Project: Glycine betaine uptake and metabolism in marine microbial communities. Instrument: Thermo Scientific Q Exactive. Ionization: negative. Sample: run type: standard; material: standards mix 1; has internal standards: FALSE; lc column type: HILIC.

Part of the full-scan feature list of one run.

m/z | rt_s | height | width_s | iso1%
176.9320 | 841 | 3.2e5 | 31 | -
61.0102 | 841 | 2.4e5 | 26 | -
109.9409 | 841 | 1.1e5 | 12 | -
138.0188 | 842 | 1.2e5 | 28 | -
82.0287 | 843 | 5.7e5 | 6 | -
163.0618 | 843 | 5.6e5 | 5 | -
133.0510 | 843 | 3.7e5 | 5 | -
107.0240 | 843 | 3.5e5 | 5 | -
138.0664 | 843 | 3.2e5 | 5 | -
175.0619 | 843 | 3.1e5 | 6 | -
95.0240 | 843 | 3.0e5 | 13 | -
110.0349 | 843 | 2.9e5 | 12 | -
124.0507 | 843 | 2.9e5 | 12 | -
162.0666 | 843 | 2.8e5 | 4 | -
99.0189 | 843 | 2.4e5 | 6 | -
74.0235 | 843 | 2.2e5 | 5 | -
137.0348 | 843 | 2.2e5 | 8 | -
131.0354 | 844 | 6.0e5 | 4 | -
92.0243 | 844 | 5.7e5 | 8 | -
148.0508 | 844 | 5.7e5 | 5 | -
122.0350 | 844 | 4.9e5 | 7 | -
150.0665 | 844 | 4.9e5 | 7 | -
134.0351 | 844 | 4.7e5 | 8 | -
159.0669 | 844 | 4.2e5 | 6 | -
123.0554 | 844 | 4.0e5 | 9 | -
82.0399 | 844 | 3.2e5 | 7 | -
111.0553 | 844 | 3.0e5 | 7 | -
146.0715 | 844 | 2.4e5 | 4 | -
216.9092 | 844 | 2.4e5 | 18 | -
149.0461 | 844 | 1.7e5 | 9 | -
96.0080 | 844 | 1.6e5 | 41 | -
121.0396 | 844 | 1.6e5 | 7 | -
134.0715 | 844 | 1.3e5 | 7 | -
149.0083 | 844 | 1.1e5 | 13 | -
96.9685 | 845 | 2.1e5 | 18 | -
80.0106 | 845 | 1.5e5 | 21 | -
199.1701 | 845 | 1.4e5 | 11 | -
60.9670 | 846 | 6.5e5 | 10 | -
152.9168 | 847 | 1.9e5 | 29 | -
173.0826 | 847 | 1.5e5 | 11 | -
194.9267 | 847 | 1.3e5 | 11 | -
216.8967 | 848 | 2.1e5 | 21 | -
227.9979 | 848 | 2.1e5 | 22 | -
107.9330 | 848 | 1.2e5 | 9 | -
118.9410 | 849 | 5.5e5 | 26 | -
98.9548 | 849 | 5.2e5 | 18 | -
238.8788 | 849 | 1.8e5 | 15 | -
98.9633 | 849 | 1.1e5 | 13 | -
61.0270 | 851 | 3.6e5 | 33 | -
158.9339 | 851 | 1.2e5 | 30 | -
184.9852 | 852 | 3.1e5 | 24 | -
60.9785 | 852 | 2.8e5 | 19 | -
63.9995 | 853 | 1.6e5 | 25 | -
242.9044 | 853 | 1.4e5 | 28 | -
112.9982 | 854 | 1.4e5 | 20 | -
214.0803 | 856 | 1.0e5 | 26 | -
61.0272 | 857 | 3.1e5 | 13 | -
115.0027 | 857 | 1.5e5 | 10 | -
210.9080 | 857 | 1.3e5 | 27 | -
118.0401 | 858 | 5.0e5 | 15 | -
96.0080 | 858 | 1.5e5 | 51 | -
194.9303 | 858 | 1.2e5 | 13 | -
65.0134 | 859 | 5.9e5 | 6 | -
60.9567 | 859 | 4.2e5 | 83 | -
66.0086 | 859 | 3.1e5 | 7 | -
97.0396 | 859 | 1.8e5 | 12 | -
88.9869 | 860 | 5.7e5 | 21 | -
121.0509 | 860 | 4.7e5 | 6 | -
114.9352 | 860 | 3.2e5 | 27 | -
138.0663 | 860 | 3.1e5 | 11 | -
95.0240 | 860 | 2.3e5 | 11 | -
172.0622 | 860 | 1.4e5 | 11 | -
60.8695 | 861 | 4.4e5 | 5 | -
78.9579 | 862 | 2.5e5 | 17 | -
131.0354 | 864 | 6.6e5 | 5 | -
105.0448 | 864 | 6.1e5 | 5 | -
120.0558 | 864 | 5.4e5 | 4 | -
157.0513 | 864 | 5.0e5 | 5 | -
166.9745 | 864 | 3.3e5 | 10 | -
121.0397 | 864 | 2.6e5 | 9 | -
162.0666 | 864 | 2.5e5 | 21 | -
87.0076 | 864 | 1.8e5 | 35 | -
125.0347 | 864 | 1.6e5 | 9 | -
61.0044 | 865 | 3.5e5 | 6 | -
60.9801 | 865 | 3.0e5 | 10 | -
61.0082 | 865 | 2.4e5 | 43 | -
228.0023 | 866 | 1.3e5 | 9 | -
331.0004 | 866 | 1.1e5 | 8 | -
227.9987 | 867 | 2.3e5 | 70 | -
60.9734 | 867 | 2.0e5 | 22 | -
61.0038 | 868 | 3.5e5 | 31 | -
61.0359 | 868 | 3.1e5 | 25 | -
96.9686 | 869 | 1.7e5 | 9 | -
107.9331 | 869 | 9.4e4 | 17 | -
114.0186 | 871 | 1.7e5 | 26 | -
114.9352 | 873 | 4.0e5 | 29 | -
226.0543 | 876 | 1.7e5 | 14 | -
215.0740 | 876 | 1.3e5 | 37 | -
112.0394 | 877 | 1.0e5 | 9 | -
60.9747 | 878 | 1.8e5 | 7 | -
138.0663 | 879 | 3.6e5 | 6 | -
111.0553 | 879 | 3.6e5 | 16 | -
108.0192 | 880 | 1.9e5 | 29 | -
118.9410 | 880 | 1.0e5 | 6 | -
166.0536 | 880 | 9.4e4 | 6 | -
63.9995 | 881 | 2.0e5 | 12 | -
119.0241 | 881 | 1.3e5 | 6 | -
222.9148 | 882 | 1.6e5 | 19 | -
188.9539 | 882 | 1.5e5 | 21 | -
214.9335 | 882 | 9.6e4 | 9 | -
115.0390 | 883 | 2.9e5 | 4 | -
61.0044 | 883 | 2.4e5 | 8 | -
61.0025 | 884 | 4.2e5 | 4 | -
66.0086 | 886 | 2.8e5 | 24 | -
65.9973 | 886 | 2.2e5 | 11 | -
256.9467 | 886 | 1.3e5 | 14 | -
120.9713 | 887 | 1.6e5 | 23 | -
103.0026 | 888 | 2.0e5 | 44 | -
210.0592 | 888 | 1.3e5 | 10 | -
125.0346 | 889 | 2.1e5 | 23 | -
173.0825 | 889 | 2.1e5 | 28 | -
187.0620 | 889 | 2.1e5 | 19 | -
80.0106 | 889 | 1.5e5 | 49 | -
137.0347 | 889 | 1.4e5 | 34 | -
272.9247 | 889 | 1.3e5 | 12 | -
111.0189 | 889 | 1.3e5 | 22 | -
339.9047 | 890 | 1.7e5 | 14 | -
149.0460 | 891 | 2.0e5 | 22 | -
202.0731 | 891 | 1.9e5 | 15 | -
60.9745 | 891 | 1.9e5 | 9 | -
119.0240 | 891 | 1.8e5 | 12 | -
161.0460 | 891 | 1.7e5 | 15 | -
133.0398 | 891 | 1.6e5 | 16 | -
114.0186 | 891 | 1.5e5 | 27 | -
123.0189 | 891 | 1.4e5 | 9 | -
146.0352 | 891 | 1.3e5 | 9 | -
143.0704 | 891 | 1.1e5 | 24 | -
157.0862 | 892 | 1.1e5 | 9 | -
97.0396 | 893 | 1.5e5 | 31 | -
159.8932 | 893 | 1.5e5 | 17 | -
213.0892 | 893 | 1.4e5 | 8 | -
240.8709 | 893 | 2.3e5 | 16 | -
87.0076 | 893 | 1.6e5 | 49 | -
174.0118 | 893 | 8.8e4 | 6 | -
230.9673 | 893 | 8.0e4 | 7 | -
121.0509 | 894 | 6.4e5 | 4 | -
163.0618 | 894 | 5.7e5 | 10 | -
131.0354 | 894 | 5.6e5 | 12 | -
118.0400 | 894 | 5.0e5 | 5 | -
130.0401 | 894 | 4.8e5 | 7 | -
134.0351 | 894 | 4.5e5 | 9 | -
175.0620 | 894 | 3.5e5 | 12 | -
146.0715 | 894 | 2.2e5 | 24 | -
121.0397 | 894 | 2.1e5 | 26 | -
162.8927 | 894 | 1.8e5 | 25 | -
190.0730 | 894 | 1.7e5 | 9 | -
198.9557 | 894 | 1.0e5 | 11 | -
108.0556 | 894 | 9.5e4 | 9 | -
65.0134 | 895 | 5.2e5 | 14 | -
124.0506 | 895 | 3.2e5 | 7 | -
61.0100 | 895 | 1.8e5 | 21 | -
272.9247 | 895 | 1.4e5 | 7 | -
234.8721 | 895 | 1.3e5 | 11 | -
116.0243 | 895 | 1.1e5 | 7 | -
60.9671 | 896 | 3.3e5 | 7 | -
133.9842 | 896 | 1.9e5 | 72 | -
166.0537 | 896 | 1.5e5 | 10 | -
129.0911 | 896 | 1.2e5 | 7 | -
156.8941 | 897 | 1.8e5 | 15 | -
214.0810 | 897 | 1.3e5 | 8 | -
96.0557 | 897 | 1.3e5 | 7 | -
134.0714 | 897 | 1.2e5 | 12 | -
199.1700 | 898 | 1.4e5 | 7 | -
114.9351 | 899 | 2.7e5 | 5 | -
213.0729 | 899 | 1.7e5 | 150 | -
138.0188 | 899 | 1.4e5 | 25 | -
96.9686 | 899 | 1.1e5 | 20 | -
238.8701 | 900 | 1.8e5 | 31 | -
122.9665 | 900 | 1.3e5 | 8 | -
322.9187 | 900 | 1.0e5 | 8 | -
132.9834 | 902 | 5.4e5 | 46 | -
94.9795 | 902 | 4.0e5 | 169 | -
227.2017 | 902 | 1.1e5 | 7 | -
114.9352 | 903 | 2.7e5 | 7 | -
188.9539 | 903 | 1.6e5 | 61 | -
222.9148 | 905 | 1.5e5 | 30 | -
237.8711 | 906 | 1.3e5 | 22 | -
160.8919 | 906 | 1.3e5 | 17 | -
61.0266 | 907 | 2.7e5 | 6 | -
107.9331 | 907 | 9.1e4 | 9 | -
331.0004 | 907 | 8.9e4 | 8 | -
180.9575 | 908 | 4.2e5 | 61 | -
339.9046 | 908 | 1.4e5 | 10 | -
215.0742 | 909 | 1.5e5 | 5 | -
114.9352 | 910 | 3.3e5 | 23 | -
61.0101 | 910 | 2.0e5 | 5 | -
63.9995 | 910 | 1.6e5 | 8 | -
171.1384 | 910 | 1.5e5 | 65 | -
157.0863 | 911 | 1.1e5 | 11 | -
238.9487 | 912 | 2.7e5 | 61 | -
